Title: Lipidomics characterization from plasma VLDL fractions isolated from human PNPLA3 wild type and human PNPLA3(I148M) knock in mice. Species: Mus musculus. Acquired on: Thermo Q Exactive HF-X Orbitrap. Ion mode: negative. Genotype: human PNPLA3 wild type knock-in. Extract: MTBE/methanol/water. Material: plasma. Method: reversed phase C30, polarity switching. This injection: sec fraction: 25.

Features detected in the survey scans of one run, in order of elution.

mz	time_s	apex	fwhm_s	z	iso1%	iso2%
548.9482	765	8.3e4	15	-	-	-
262.9895	765	7.5e4	15	-	-	-
362.8764	765	6.8e4	4	-	-	-
1006.5241	766	1.5e5	19	-	-	-
616.8702	766	9.7e4	21	-	-	-
492.8561	767	1.8e5	17	-	-	-
649.5538	767	1.0e5	22	-	-	-
940.5433	767	8.9e4	16	-	-	-
276.1039	767	8.8e4	17	-	-	-
371.1687	767	8.2e4	7	-	-	-
304.1266	767	7.9e4	15	-	-	-
778.6387	767	6.3e4	5	-	-	-
1000.5058	768	1.7e5	9	-	-	-
530.9345	768	9.0e4	22	-	-	-
454.9009	768	8.4e4	24	-	-	-
257.1254	768	8.3e4	20	-	-	-
200.8909	769	2.4e5	10	-	-	-
932.5195	769	2.1e5	10	-	-	-
200.8969	769	1.6e5	11	-	-	-
218.0780	769	1.2e5	10	-	-	-
819.5521	769	1.0e5	8	-	-	-
434.9808	769	9.4e4	12	-	-	-
341.1583	769	8.4e4	7	-	-	-
544.8518	769	7.9e4	12	-	-	-
244.1136	770	3.0e5	18	-	-	-
885.5732	770	2.8e5	11	1	51	-
1007.5330	770	1.2e5	11	-	-	-
916.5434	770	8.7e4	9	-	-	-
804.5231	770	8.6e4	11	-	-	-
422.9366	771	9.5e4	13	-	-	-
471.9430	771	8.4e4	17	-	-	-
852.9648	771	7.5e4	20	-	-	-
542.8312	771	7.2e4	8	-	-	-
570.8249	771	7.1e4	10	-	-	-
424.9339	771	6.9e4	15	-	-	-
231.1101	771	6.4e4	15	-	-	-
725.6430	772	2.9e5	16	1	51	-
792.5324	772	2.3e5	13	1	50	43
939.5409	772	2.0e5	11	-	-	-
802.1503	772	1.6e5	4	3	152	-
953.5608	772	1.0e5	16	-	-	-
285.9091	772	9.5e4	10	-	-	-
844.9484	772	8.1e4	28	-	-	-
521.9158	772	7.0e4	20	-	-	-
201.1471	772	6.9e4	10	-	-	-
496.8502	772	6.3e4	13	-	-	-
909.5525	772	2.3e5	6	1	61	-
688.9584	772	2.1e5	19	-	-	-
749.5819	772	1.8e5	7	1	47	-
209.1542	772	1.4e5	16	-	-	-
455.4112	772	1.4e5	30	-	-	-
216.1178	772	1.1e5	38	-	-	-
860.5214	772	9.8e4	11	-	-	-
397.3690	772	9.7e4	39	-	-	-
553.8800	772	7.1e4	6	-	-	-
507.9010	772	6.9e4	14	-	-	-
555.8777	772	6.8e4	9	-	-	-
496.9741	772	6.8e4	7	-	-	-
550.9453	773	1.5e5	59	-	-	-
527.4674	773	1.2e5	13	-	-	-
933.5238	773	1.1e5	12	-	-	-
301.1151	773	9.2e4	38	-	-	-
244.1067	773	8.2e4	18	-	-	-
481.4635	773	7.5e4	30	-	-	-
375.1642	774	8.0e4	30	-	-	-
301.5259	774	6.1e4	9	-	-	-
656.8232	775	1.4e5	87	-	-	-
896.5649	776	2.1e5	11	1	55	-
411.3849	776	9.6e4	58	-	-	-
638.8127	776	8.3e4	4	-	-	-
428.9640	776	6.6e4	5	-	-	-
304.9142	776	6.6e4	12	-	-	-
772.9590	777	1.3e5	32	-	-	-
652.8289	777	1.2e5	132	-	-	-
249.1142	777	7.4e4	11	-	-	-
618.8677	778	2.2e5	169	1	22	-
385.1346	778	8.8e4	41	-	-	-
964.5517	778	7.4e4	4	-	-	-
878.5927	779	1.5e5	10	1	56	-
834.5673	779	1.4e5	9	-	-	-
668.8413	779	6.5e4	5	-	-	-
224.8660	779	1.3e5	24	-	-	-
658.8200	780	8.7e4	42	-	-	-
372.1267	781	8.9e4	21	-	-	-
452.9235	781	7.9e4	12	-	-	-
331.9731	781	7.8e4	20	-	-	-
245.9890	781	6.0e4	6	-	-	-
248.8299	782	1.2e5	22	-	-	-
571.8937	782	6.6e4	9	-	-	-
413.0909	783	9.7e4	15	-	-	-
346.9972	783	8.4e4	20	-	-	-
384.9358	784	1.9e5	12	-	-	-
446.9063	784	9.8e4	15	-	-	-
296.9819	785	1.4e5	17	-	-	-
357.0645	785	1.2e5	10	-	-	-
294.9537	785	8.7e4	12	-	-	-
621.8676	785	7.6e4	12	-	-	-
212.9105	786	2.2e5	5	-	-	-
280.9402	786	2.0e5	12	-	-	-
838.9489	786	7.8e4	14	-	-	-
